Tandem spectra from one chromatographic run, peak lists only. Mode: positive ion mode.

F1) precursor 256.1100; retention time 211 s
57.0706/15.95; 69.0706/16.48; 92.9419/5.51; 114.0723/100.00

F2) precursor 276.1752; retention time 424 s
70.4470/98.85; 70.4509/100.00; 75.5697/50.91; 96.6145/47.39; 159.7872/40.30; 188.1434/50.42; 222.8606/41.94

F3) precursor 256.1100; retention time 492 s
56.0060/70.94; 60.0450/80.35; 101.8855/74.76; 200.0789/100.00

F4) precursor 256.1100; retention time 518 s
54.9179/31.74; 69.0707/34.61; 74.9895/35.70; 136.9647/37.89; 137.0232/48.93; 182.0684/40.08; 185.0479/35.39; 200.0787/100.00; 225.7564/36.05

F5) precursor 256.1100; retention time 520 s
85.9871/51.77; 95.0860/51.29; 179.0013/53.24; 200.0788/100.00

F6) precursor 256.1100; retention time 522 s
74.9016/35.13; 167.2056/35.16; 200.0786/100.00; 202.0754/43.52; 220.9198/32.81; 226.9081/39.32

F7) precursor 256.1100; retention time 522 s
69.0705/46.59; 107.8509/26.78; 126.8598/30.13; 200.0789/100.00; 202.7605/24.84; 228.0733/38.42

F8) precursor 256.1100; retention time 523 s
57.0705/49.86; 91.0543/44.94; 200.0790/100.00

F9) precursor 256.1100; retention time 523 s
67.0553/68.63; 153.9941/79.02; 200.0799/100.00

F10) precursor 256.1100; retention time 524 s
69.0705/91.16; 200.0784/100.00

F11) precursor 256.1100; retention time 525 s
102.0916/54.16; 137.0233/56.06; 157.0228/48.55; 200.0792/100.00; 215.0077/46.26; 225.0513/45.04

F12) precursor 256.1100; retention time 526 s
85.9118/51.00; 184.0089/43.57; 200.0786/100.00; 237.1177/42.15

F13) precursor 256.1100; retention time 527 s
51.0199/35.47; 54.9835/39.25; 128.0298/35.09; 177.0736/37.50; 199.8007/44.67; 200.0783/100.00; 218.7771/52.82

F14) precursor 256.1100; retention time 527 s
64.7698/18.92; 70.1224/100.00; 85.2947/21.71; 96.6188/40.87; 97.5280/17.57; 115.7551/19.72; 134.1987/17.21; 200.0773/18.31

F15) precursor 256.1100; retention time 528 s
162.1193/68.65; 181.1955/57.02; 199.0183/61.49; 200.0789/100.00; 226.7726/61.76

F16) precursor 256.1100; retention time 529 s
137.0232/48.98; 183.9609/37.14; 200.0792/100.00

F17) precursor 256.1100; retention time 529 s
53.0545/45.61; 93.9002/48.18; 95.0857/54.63; 137.0233/69.82; 200.0783/100.00; 241.8673/46.28

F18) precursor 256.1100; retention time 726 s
57.0708/32.94; 89.0229/33.56; 134.1488/40.00; 138.0271/54.19; 165.1663/40.90; 182.0667/41.59; 200.0795/100.00; 228.0729/46.71

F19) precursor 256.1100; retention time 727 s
81.0700/33.15; 83.0861/36.32; 107.0859/40.65; 116.9721/46.14; 200.0789/100.00; 228.0746/60.52; 238.8758/43.37

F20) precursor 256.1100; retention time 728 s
57.0708/36.79; 57.9354/44.83; 113.9637/46.67; 116.9722/100.00; 138.0267/37.76; 139.9883/67.24; 176.9332/60.91; 200.0786/88.96; 234.2795/36.63

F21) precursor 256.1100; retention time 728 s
73.0538/42.36; 84.9600/55.09; 116.9720/52.62; 137.0245/37.63; 139.9875/100.00; 176.9334/95.34; 199.9487/33.75; 200.0777/79.31; 232.9234/81.54; 250.9342/53.19; 256.1080/36.27

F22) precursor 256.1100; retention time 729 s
72.9378/49.62; 80.8891/27.57; 81.0702/32.72; 84.9602/90.22; 109.0258/32.63; 116.9722/40.77; 158.9276/42.43; 176.9333/58.97; 200.0790/58.93; 232.9256/100.00

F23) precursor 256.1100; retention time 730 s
56.9655/21.87; 73.9386/16.58; 84.9604/100.00; 113.9639/19.31; 123.1174/20.17; 138.0275/20.11; 158.9286/32.50; 176.9333/57.77; 194.9444/31.35; 200.0791/34.22; 209.8809/18.64; 212.0443/22.31; 228.0743/17.69; 232.9275/86.20; 250.9375/19.26

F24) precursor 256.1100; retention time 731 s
72.9379/33.99; 84.9600/74.76; 95.0857/27.11; 113.9638/81.43; 122.1412/27.59; 133.1292/24.53; 158.9281/54.62; 164.9652/22.89; 176.9338/55.11; 194.9431/35.22; 199.9512/35.18; 200.0778/68.61; 208.8841/25.82; 232.9011/29.53; 232.9247/100.00; 233.0117/29.47

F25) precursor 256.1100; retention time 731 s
72.9374/40.23; 84.9603/69.34; 113.9636/49.37; 113.9707/30.20; 158.9278/38.96; 159.1076/27.27; 176.9331/100.00; 194.9434/30.85; 199.9481/33.56; 200.0786/60.30; 228.0748/33.84; 232.9244/83.61

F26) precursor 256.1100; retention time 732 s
58.0260/27.82; 113.9637/33.05; 137.0228/45.23; 138.0267/33.47; 158.9276/64.30; 176.9329/100.00; 180.8887/34.59; 200.0783/99.54; 214.9164/31.35; 219.8743/30.59; 232.9245/63.96

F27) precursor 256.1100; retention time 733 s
51.9407/45.69; 72.9375/40.93; 84.9601/39.61; 113.9640/55.82; 137.0232/41.80; 138.0259/43.42; 155.9748/38.85; 158.9273/76.83; 162.1502/30.23; 170.1922/32.80; 176.9340/100.00; 194.9449/43.27; 200.0784/65.53; 209.8842/33.22; 214.8912/42.33; 232.9000/49.43; 232.9245/78.23; 232.9592/31.39

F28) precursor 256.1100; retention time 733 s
67.0549/48.69; 72.9377/65.46; 84.9602/41.12; 108.1256/38.84; 113.9642/64.77; 143.9982/45.65; 176.9335/77.40; 197.8919/55.46; 200.0785/60.05; 228.9521/39.36; 232.9241/100.00; 233.0097/39.70; 250.9310/53.53

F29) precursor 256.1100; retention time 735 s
84.9602/49.50; 97.9247/47.20; 98.0604/62.26; 136.1083/55.72; 176.9339/100.00; 182.0018/49.43; 194.9436/89.15; 200.0784/69.64; 232.9252/80.93; 233.0092/65.18

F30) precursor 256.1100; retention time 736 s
53.9005/76.32; 72.9378/97.11; 184.9647/85.56; 221.9608/100.00; 232.9254/79.49; 238.8662/70.54; 251.9286/92.42

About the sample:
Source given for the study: chemicals
Mass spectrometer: Q Exactive Plus
Sample: extract: 50% ethanol; material: skin swab extract; method: positive mode, Q Exactive Plus; setting: one swab; treatment: carnitine spot, 10 uM
Title: Swab revision data redo 11 22 2022 backup data
